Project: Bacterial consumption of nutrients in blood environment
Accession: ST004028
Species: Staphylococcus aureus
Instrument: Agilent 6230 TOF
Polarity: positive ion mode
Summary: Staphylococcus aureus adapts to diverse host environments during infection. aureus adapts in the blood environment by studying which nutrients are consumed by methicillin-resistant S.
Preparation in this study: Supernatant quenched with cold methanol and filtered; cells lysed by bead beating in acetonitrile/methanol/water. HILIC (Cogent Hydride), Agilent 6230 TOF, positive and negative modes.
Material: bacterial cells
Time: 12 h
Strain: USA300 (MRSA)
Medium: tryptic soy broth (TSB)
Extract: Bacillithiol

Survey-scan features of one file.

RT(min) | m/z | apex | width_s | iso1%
0.87 | 610.380 | 1.0e4 | 6 | -
0.87 | 519.265 | 1.0e4 | 9 | -
0.87 | 644.459 | 8.8e3 | 6 | -
0.87 | 973.584 | 8.0e3 | 4 | -
0.87 | 195.126 | 7.6e3 | 9 | -
0.87 | 240.120 | 6.2e3 | 5 | -
0.89 | 588.420 | 1.1e4 | 5 | -
0.89 | 824.631 | 1.0e4 | 6 | 62
0.89 | 768.569 | 9.2e3 | 6 | -
0.89 | 451.312 | 7.4e3 | 38 | -
0.89 | 575.394 | 6.4e3 | 5 | -
0.91 | 556.289 | 1.0e4 | 11 | -
0.91 | 319.143 | 6.5e3 | 7 | -
0.91 | 197.152 | 6.2e3 | 14 | -
0.92 | 283.081 | 5.8e3 | 6 | -
0.94 | 217.192 | 8.9e3 | 20 | -
0.97 | 696.487 | 3.5e4 | 8 | 49
0.97 | 695.352 | 2.5e4 | 4 | -
0.97 | 776.234 | 2.4e4 | 5 | 76
0.97 | 702.218 | 2.4e4 | 5 | 68
0.97 | 679.455 | 2.1e4 | 5 | -
0.97 | 935.514 | 2.1e4 | 4 | -
0.97 | 653.443 | 1.7e4 | 4 | -
0.97 | 671.387 | 1.6e4 | 7 | -
0.97 | 700.320 | 1.5e4 | 6 | -
0.99 | 549.369 | 4.2e4 | 6 | 37
0.99 | 1028.629 | 3.9e4 | 4 | -
0.99 | 1012.631 | 3.6e4 | 4 | -
0.99 | 562.406 | 3.1e4 | 4 | -
0.99 | 371.110 | 2.9e4 | 5 | 39
0.99 | 796.534 | 2.7e4 | 4 | -
0.99 | 593.406 | 2.7e4 | 5 | -
0.99 | 519.146 | 2.6e4 | 5 | -
0.99 | 701.442 | 2.3e4 | 5 | -
0.99 | 675.428 | 2.3e4 | 5 | -
0.99 | 435.257 | 2.0e4 | 5 | -
0.99 | 628.200 | 1.8e4 | 5 | -
0.99 | 850.252 | 1.7e4 | 5 | -
0.99 | 851.253 | 1.5e4 | 4 | 84
1.01 | 371.323 | 4.3e4 | 5 | -
1.01 | 506.347 | 4.2e4 | 4 | 39
1.01 | 515.270 | 3.0e4 | 4 | -
1.01 | 690.326 | 3.0e4 | 6 | -
1.01 | 1098.696 | 2.8e4 | 5 | -
1.01 | 670.472 | 2.6e4 | 6 | -
1.01 | 452.218 | 2.5e4 | 4 | -
1.01 | 569.340 | 1.9e4 | 4 | -
1.01 | 463.138 | 1.8e4 | 4 | -
1.01 | 703.462 | 1.7e4 | 5 | -
1.02 | 1151.754 | 4.9e4 | 4 | 83
1.02 | 279.309 | 3.4e4 | 5 | -
1.02 | 698.500 | 2.7e4 | 7 | 52
1.02 | 441.329 | 2.3e4 | 6 | -
1.02 | 586.445 | 1.9e4 | 5 | -
1.02 | 557.299 | 1.8e4 | 4 | -
1.04 | 363.219 | 3.9e4 | 4 | -
1.04 | 708.512 | 3.0e4 | 10 | -
1.04 | 820.461 | 2.3e4 | 7 | 59
1.04 | 253.291 | 2.2e4 | 4 | -
1.04 | 694.495 | 1.8e4 | 12 | -
1.04 | 368.395 | 1.6e4 | 4 | -
1.04 | 746.506 | 1.4e4 | 5 | -
1.06 | 704.483 | 5.1e4 | 7 | 52
1.06 | 609.165 | 4.4e4 | 4 | -
1.06 | 1011.586 | 1.4e4 | 6 | -
1.06 | 735.510 | 1.3e4 | 4 | -
1.07 | 751.518 | 3.5e4 | 5 | 54
1.07 | 249.193 | 2.8e4 | 5 | -
1.07 | 417.326 | 2.6e4 | 5 | -
1.07 | 661.157 | 2.4e4 | 5 | -
1.07 | 972.752 | 2.4e4 | 4 | -
1.07 | 679.438 | 2.1e4 | 12 | -
1.07 | 719.358 | 2.1e4 | 10 | -
1.07 | 974.755 | 1.4e4 | 4 | -
1.09 | 227.205 | 5.0e4 | 5 | -
1.09 | 269.109 | 4.9e4 | 11 | -
1.09 | 284.300 | 4.7e4 | 6 | -
1.09 | 520.417 | 3.6e4 | 5 | -
1.09 | 264.099 | 3.3e4 | 4 | -
1.09 | 342.344 | 3.3e4 | 7 | -
1.09 | 354.343 | 3.1e4 | 6 | -
1.09 | 918.708 | 2.9e4 | 4 | -
1.09 | 239.166 | 2.7e4 | 11 | -
1.09 | 856.567 | 2.4e4 | 10 | 66
1.09 | 639.175 | 2.2e4 | 4 | -
1.09 | 149.025 | 1.7e4 | 6 | -
1.09 | 1017.734 | 1.7e4 | 4 | -
1.09 | 464.354 | 1.6e4 | 4 | -
1.09 | 848.660 | 1.6e4 | 9 | -
1.09 | 325.325 | 1.5e4 | 4 | -
1.11 | 458.264 | 4.8e4 | 5 | -
1.11 | 256.268 | 3.9e4 | 4 | -
1.11 | 314.311 | 3.7e4 | 5 | -
1.11 | 197.191 | 3.6e4 | 4 | -
1.11 | 786.535 | 3.6e4 | 11 | 60
1.11 | 474.272 | 3.4e4 | 6 | -
1.11 | 413.328 | 3.4e4 | 7 | -
1.11 | 478.227 | 2.4e4 | 6 | -
1.11 | 225.150 | 2.2e4 | 9 | -
1.11 | 280.268 | 2.1e4 | 11 | -
1.11 | 497.257 | 2.0e4 | 5 | -
1.11 | 312.332 | 1.9e4 | 4 | -
1.11 | 341.353 | 1.9e4 | 4 | -
1.11 | 243.233 | 1.5e4 | 6 | -
1.11 | 509.353 | 1.5e4 | 4 | -
1.11 | 689.512 | 1.5e4 | 6 | -
1.11 | 747.549 | 1.4e4 | 6 | -
1.11 | 806.593 | 1.1e4 | 4 | -
1.11 | 299.265 | 1.0e4 | 5 | -
1.12 | 322.302 | 4.5e4 | 4 | -
1.12 | 380.343 | 3.8e4 | 4 | -
1.12 | 213.153 | 3.8e4 | 10 | -
1.12 | 313.098 | 3.7e4 | 4 | -
1.12 | 501.356 | 2.9e4 | 5 | -
1.12 | 446.263 | 2.9e4 | 7 | -
1.12 | 421.358 | 2.8e4 | 5 | -
1.12 | 215.171 | 2.5e4 | 5 | -
1.12 | 457.345 | 2.4e4 | 10 | -
1.12 | 123.116 | 2.1e4 | 5 | -
1.12 | 731.496 | 1.5e4 | 8 | -
1.12 | 137.133 | 1.4e4 | 8 | -
1.12 | 1015.673 | 1.2e4 | 5 | -
1.14 | 169.160 | 4.6e4 | 6 | -
1.14 | 155.109 | 4.5e4 | 4 | -
1.14 | 453.327 | 4.1e4 | 4 | -
1.14 | 225.189 | 3.5e4 | 4 | -
1.14 | 820.598 | 3.1e4 | 10 | 64
1.14 | 195.176 | 3.0e4 | 5 | -
1.14 | 169.124 | 2.7e4 | 7 | -
1.14 | 579.371 | 2.1e4 | 4 | -
1.16 | 275.263 | 4.5e4 | 9 | -
1.16 | 340.234 | 4.4e4 | 8 | -
1.16 | 469.119 | 4.1e4 | 4 | -
1.16 | 185.158 | 4.0e4 | 8 | -
1.16 | 193.160 | 3.5e4 | 7 | -
1.16 | 155.143 | 3.3e4 | 6 | -
1.16 | 465.382 | 2.4e4 | 4 | -
1.16 | 157.127 | 2.2e4 | 9 | -
1.16 | 74.061 | 2.0e4 | 17 | -
1.16 | 165.145 | 1.9e4 | 7 | -
1.16 | 425.367 | 1.9e4 | 7 | -
1.16 | 129.056 | 1.6e4 | 8 | -
1.16 | 93.091 | 1.4e4 | 18 | -
1.16 | 713.095 | 1.0e4 | 8 | -
1.17 | 107.106 | 4.1e4 | 19 | -
1.17 | 266.238 | 3.7e4 | 4 | -
1.17 | 141.092 | 3.3e4 | 5 | -
1.17 | 482.406 | 2.2e4 | 5 | -
1.17 | 55.029 | 1.8e4 | 19 | -
1.17 | 179.166 | 1.7e4 | 19 | -
1.17 | 355.268 | 1.5e4 | 4 | -
1.17 | 329.291 | 1.5e4 | 17 | -
1.17 | 1117.553 | 1.4e4 | 5 | -
1.17 | 417.048 | 1.0e4 | 10 | -
1.17 | 83.059 | 9.7e3 | 4 | -
1.19 | 141.128 | 4.9e4 | 7 | -
1.19 | 73.065 | 4.9e4 | 12 | -
1.19 | 451.368 | 4.6e4 | 5 | -
1.19 | 148.133 | 4.5e4 | 20 | -
1.19 | 125.095 | 3.8e4 | 6 | -
1.19 | 1061.491 | 3.7e4 | 8 | 63
1.19 | 531.391 | 3.3e4 | 7 | 53
1.19 | 557.171 | 3.2e4 | 4 | -
1.19 | 57.070 | 2.5e4 | 9 | -
1.19 | 184.172 | 2.4e4 | 7 | -
1.19 | 98.096 | 2.4e4 | 8 | -
1.19 | 1005.434 | 2.3e4 | 7 | 66
1.19 | 202.219 | 1.6e4 | 15 | -
1.19 | 266.163 | 1.5e4 | 5 | -
1.19 | 358.988 | 9.1e3 | 12 | -
1.21 | 131.108 | 4.8e4 | 21 | -
1.21 | 155.050 | 4.8e4 | 8 | -
1.21 | 114.091 | 3.3e4 | 10 | -
1.21 | 369.253 | 2.6e4 | 11 | -
1.21 | 312.237 | 2.4e4 | 10 | -
1.21 | 98.984 | 2.2e4 | 10 | -
1.21 | 526.435 | 2.1e4 | 6 | -
1.21 | 305.169 | 2.0e4 | 16 | -
1.21 | 110.060 | 1.6e4 | 6 | -
1.21 | 519.333 | 1.6e4 | 10 | -
1.21 | 440.220 | 1.6e4 | 17 | -
1.21 | 462.284 | 1.4e4 | 5 | -
1.21 | 71.050 | 1.4e4 | 18 | -
1.21 | 306.169 | 1.3e4 | 5 | -
1.21 | 393.221 | 1.2e4 | 9 | -
1.21 | 565.370 | 1.0e4 | 5 | -
1.22 | 128.111 | 3.3e4 | 11 | -
1.22 | 132.104 | 2.9e4 | 9 | -
1.22 | 384.353 | 2.4e4 | 9 | -
1.22 | 575.415 | 2.2e4 | 6 | -
1.22 | 559.522 | 2.0e4 | 13 | -
1.22 | 406.331 | 1.9e4 | 9 | -
1.22 | 435.209 | 1.8e4 | 14 | -
1.22 | 203.163 | 1.7e4 | 5 | -
1.22 | 188.201 | 1.3e4 | 7 | -
1.22 | 411.197 | 1.0e4 | 6 | -
1.22 | 964.469 | 9.6e3 | 16 | -
1.24 | 315.188 | 4.6e4 | 5 | -
1.24 | 246.097 | 3.1e4 | 10 | -
1.24 | 205.067 | 2.9e4 | 13 | -
1.24 | 394.360 | 2.8e4 | 286 | -
1.24 | 570.460 | 2.5e4 | 7 | -
1.24 | 448.260 | 1.8e4 | 10 | -
1.24 | 556.282 | 1.3e4 | 187 | -
1.24 | 580.320 | 1.2e4 | 189 | -
1.24 | 344.228 | 1.2e4 | 7 | -
1.24 | 381.222 | 9.9e3 | 14 | -
1.24 | 520.337 | 9.9e3 | 7 | -
1.26 | 471.279 | 5.0e4 | 4 | -
1.26 | 421.271 | 4.3e4 | 6 | -
1.26 | 299.265 | 4.3e4 | 5 | -
1.26 | 197.120 | 3.6e4 | 9 | -
1.26 | 614.486 | 2.7e4 | 4 | -
1.26 | 551.508 | 2.4e4 | 5 | -
1.26 | 263.111 | 2.2e4 | 8 | -
1.26 | 185.155 | 2.1e4 | 4 | -
1.26 | 476.330 | 1.9e4 | 11 | -
1.26 | 152.072 | 1.8e4 | 6 | -
1.26 | 379.203 | 1.7e4 | 11 | -
1.26 | 485.267 | 1.6e4 | 20 | -
1.26 | 388.254 | 1.1e4 | 11 | -
1.26 | 436.239 | 9.9e3 | 8 | -
1.26 | 279.217 | 9.6e3 | 16 | -
1.27 | 387.244 | 5.0e4 | 3 | -
1.27 | 206.072 | 2.9e4 | 3 | -
1.27 | 216.093 | 2.6e4 | 8 | -
1.27 | 938.673 | 1.9e4 | 4 | -
1.27 | 717.350 | 1.8e4 | 8 | -
1.27 | 625.347 | 1.3e4 | 7 | -
1.27 | 507.232 | 1.0e4 | 15 | -
1.27 | 336.325 | 8.9e3 | 12 | -
1.29 | 324.119 | 3.7e4 | 4 | -
1.29 | 271.157 | 3.0e4 | 5 | -
1.29 | 112.040 | 2.5e4 | 7 | -
1.29 | 176.058 | 2.5e4 | 4 | -
1.29 | 286.099 | 2.0e4 | 5 | -
1.29 | 268.218 | 1.6e4 | 6 | -
1.29 | 266.199 | 1.5e4 | 5 | -
1.29 | 99.081 | 1.5e4 | 13 | -
1.29 | 312.119 | 1.4e4 | 13 | -
1.29 | 296.141 | 1.4e4 | 7 | -
1.29 | 232.094 | 1.1e4 | 10 | -
1.31 | 116.106 | 3.6e4 | 20 | -
1.31 | 114.094 | 3.4e4 | 8 | -
1.31 | 115.119 | 3.2e4 | 10 | -
1.31 | 162.149 | 3.0e4 | 21 | -
1.31 | 256.081 | 1.9e4 | 4 | -
1.31 | 272.084 | 1.9e4 | 4 | -
1.31 | 132.136 | 1.8e4 | 13 | -
1.31 | 302.132 | 1.8e4 | 9 | -
1.31 | 271.100 | 1.6e4 | 5 | -
1.31 | 104.072 | 1.6e4 | 8 | -
1.31 | 85.079 | 1.5e4 | 12 | -
1.31 | 217.112 | 1.4e4 | 12 | -
1.31 | 765.562 | 1.4e4 | 6 | -
1.31 | 270.110 | 8.7e3 | 11 | -
1.31 | 1117.553 | 8.4e3 | 4 | -
1.32 | 132.099 | 3.3e4 | 4 | -
1.32 | 55.054 | 3.2e4 | 8 | -
1.32 | 173.097 | 2.1e4 | 7 | -
1.32 | 159.156 | 7.5e3 | 9 | -
1.32 | 83.060 | 6.7e3 | 6 | -
1.32 | 53.003 | 6.4e3 | 5 | -
1.32 | 259.195 | 6.3e3 | 11 | -
1.34 | 809.584 | 1.8e4 | 6 | 58
1.34 | 310.230 | 1.5e4 | 9 | -
1.34 | 750.407 | 1.1e4 | 8 | -
1.34 | 173.154 | 1.0e4 | 8 | -
1.34 | 87.082 | 7.6e3 | 7 | -
1.34 | 719.358 | 7.5e3 | 10 | -
1.34 | 752.411 | 7.1e3 | 6 | -
1.34 | 487.365 | 6.1e3 | 7 | -
1.34 | 79.021 | 5.8e3 | 4 | -
1.35 | 149.120 | 3.1e4 | 13 | -
1.35 | 1000.786 | 2.1e4 | 6 | 65
1.35 | 279.165 | 1.6e4 | 18 | -
1.35 | 944.717 | 1.6e4 | 7 | 76
1.35 | 129.057 | 6.8e3 | 7 | -
1.37 | 715.547 | 5.6e3 | 5 | -
1.39 | 792.498 | 6.0e3 | 5 | -
1.39 | 515.418 | 5.6e3 | 5 | -
1.42 | 363.312 | 5.6e3 | 8 | -
1.44 | 269.107 | 3.7e4 | 14 | -
1.44 | 593.566 | 9.2e3 | 21 | -
1.44 | 200.060 | 7.2e3 | 8 | -
1.44 | 619.363 | 5.9e3 | 4 | -
1.45 | 297.066 | 4.3e4 | 24 | 16
1.45 | 518.348 | 9.1e3 | 10 | -
1.45 | 421.358 | 7.5e3 | 9 | -
1.45 | 519.358 | 6.9e3 | 8 | -
1.47 | 499.310 | 3.8e4 | 4 | -
1.47 | 399.255 | 2.0e4 | 15 | -
1.47 | 521.295 | 1.6e4 | 4 | -
1.47 | 249.115 | 1.2e4 | 13 | -
1.47 | 377.332 | 1.1e4 | 12 | -
1.47 | 413.224 | 7.9e3 | 9 | -
1.47 | 324.201 | 5.9e3 | 6 | -
1.49 | 457.263 | 5.0e4 | 5 | -
1.49 | 299.265 | 3.7e4 | 7 | 23
1.49 | 535.307 | 2.8e4 | 7 | -
1.49 | 438.384 | 2.3e4 | 176 | 41
1.49 | 435.248 | 2.3e4 | 4 | -
1.49 | 479.247 | 2.2e4 | 4 | -
1.49 | 481.299 | 1.9e4 | 4 | -
1.49 | 350.150 | 1.9e4 | 19 | -
1.49 | 482.411 | 1.2e4 | 181 | -
1.49 | 536.303 | 1.2e4 | 6 | -
1.49 | 496.317 | 1.0e4 | 4 | -
1.49 | 340.347 | 9.8e3 | 10 | -
1.49 | 531.403 | 9.3e3 | 9 | -
1.49 | 424.367 | 9.0e3 | 15 | -
1.49 | 219.064 | 6.1e3 | 6 | -
1.49 | 431.244 | 6.0e3 | 10 | -
1.50 | 938.676 | 4.7e4 | 6 | 58
1.50 | 188.176 | 4.5e4 | 3 | -
1.50 | 896.630 | 4.4e4 | 3 | 50
1.50 | 901.586 | 4.1e4 | 5 | 46
1.50 | 523.344 | 3.9e4 | 6 | -
1.50 | 175.172 | 3.7e4 | 3 | -
1.50 | 189.188 | 3.5e4 | 3 | -
1.50 | 527.340 | 2.0e4 | 5 | -
1.50 | 570.460 | 1.9e4 | 6 | -
1.50 | 668.369 | 1.9e4 | 78 | -
1.50 | 556.445 | 1.7e4 | 3 | -
1.50 | 526.437 | 1.3e4 | 102 | -
1.50 | 887.571 | 1.2e4 | 4 | -
1.50 | 546.405 | 9.8e3 | 173 | -
1.52 | 185.095 | 4.4e4 | 4 | -
1.52 | 302.141 | 3.8e4 | 7 | -
1.52 | 268.218 | 2.9e4 | 4 | -
1.52 | 127.050 | 2.7e4 | 4 | -
1.52 | 211.149 | 2.6e4 | 4 | -
1.52 | 673.323 | 2.6e4 | 238 | 40
1.52 | 177.055 | 2.2e4 | 4 | -
1.52 | 717.349 | 2.1e4 | 237 | -
1.52 | 712.394 | 1.8e4 | 54 | -
1.52 | 160.096 | 1.7e4 | 8 | -
1.52 | 70.069 | 1.6e4 | 6 | -
1.52 | 761.375 | 1.4e4 | 4 | -
1.52 | 128.072 | 1.3e4 | 4 | -
1.54 | 261.129 | 4.8e4 | 9 | 27
1.54 | 443.170 | 3.2e4 | 4 | -
1.54 | 952.691 | 2.7e4 | 10 | 51
1.54 | 688.523 | 2.0e4 | 4 | -
1.54 | 284.166 | 1.2e4 | 5 | -
1.54 | 407.247 | 1.0e4 | 7 | -
1.54 | 997.419 | 8.9e3 | 191 | -
1.54 | 402.186 | 8.1e3 | 14 | -
1.55 | 176.097 | 4.4e4 | 7 | -
1.55 | 268.088 | 4.3e4 | 4 | -
1.55 | 84.044 | 4.1e4 | 5 | -
1.55 | 210.174 | 3.8e4 | 4 | -
1.55 | 312.124 | 3.8e4 | 5 | -
1.55 | 106.046 | 3.7e4 | 9 | -
1.55 | 174.081 | 2.8e4 | 5 | -
1.55 | 245.191 | 2.2e4 | 4 | -
1.55 | 325.133 | 2.1e4 | 5 | -
1.55 | 284.119 | 1.9e4 | 6 | -
1.55 | 246.105 | 1.6e4 | 9 | -
1.55 | 350.156 | 1.6e4 | 9 | -
1.55 | 587.553 | 1.6e4 | 10 | -
1.55 | 250.109 | 1.4e4 | 9 | -
1.55 | 393.214 | 1.3e4 | 18 | -
1.55 | 476.322 | 1.2e4 | 30 | -
1.55 | 82.034 | 1.1e4 | 13 | -
1.55 | 315.166 | 1.1e4 | 9 | -
1.55 | 685.437 | 1.0e4 | 4 | -
1.55 | 432.267 | 8.7e3 | 14 | -
1.57 | 208.064 | 4.6e4 | 4 | -
1.57 | 269.111 | 4.5e4 | 16 | -
1.57 | 210.083 | 4.5e4 | 4 | -
1.57 | 291.105 | 4.4e4 | 5 | -
1.57 | 616.468 | 4.1e4 | 5 | -
1.57 | 728.482 | 3.9e4 | 4 | -
1.57 | 128.107 | 3.7e4 | 16 | -
1.57 | 135.105 | 3.5e4 | 6 | -
1.57 | 621.423 | 3.4e4 | 5 | -
1.57 | 406.335 | 3.2e4 | 8 | 27
1.57 | 242.122 | 3.2e4 | 4 | -
1.57 | 296.139 | 3.0e4 | 8 | -
1.57 | 537.397 | 2.6e4 | 7 | -
1.57 | 140.077 | 2.6e4 | 9 | -
1.57 | 823.310 | 2.4e4 | 100 | 50
1.57 | 195.160 | 2.2e4 | 7 | -
1.57 | 271.133 | 1.9e4 | 6 | -
1.57 | 181.145 | 1.9e4 | 10 | -
1.57 | 565.370 | 1.9e4 | 39 | -
1.57 | 483.171 | 1.8e4 | 5 | -
1.57 | 379.199 | 1.8e4 | 97 | -
1.57 | 451.309 | 1.7e4 | 12 | -
1.57 | 551.360 | 1.7e4 | 104 | -
1.57 | 230.121 | 1.5e4 | 7 | -
1.57 | 399.234 | 1.5e4 | 6 | -
1.57 | 285.114 | 1.4e4 | 8 | -
1.57 | 726.463 | 1.3e4 | 5 | -
1.57 | 436.233 | 1.2e4 | 12 | -
1.57 | 483.265 | 1.1e4 | 35 | -
1.57 | 1085.469 | 9.8e3 | 299 | -
1.57 | 478.215 | 9.3e3 | 14 | -
1.57 | 779.494 | 9.1e3 | 106 | -
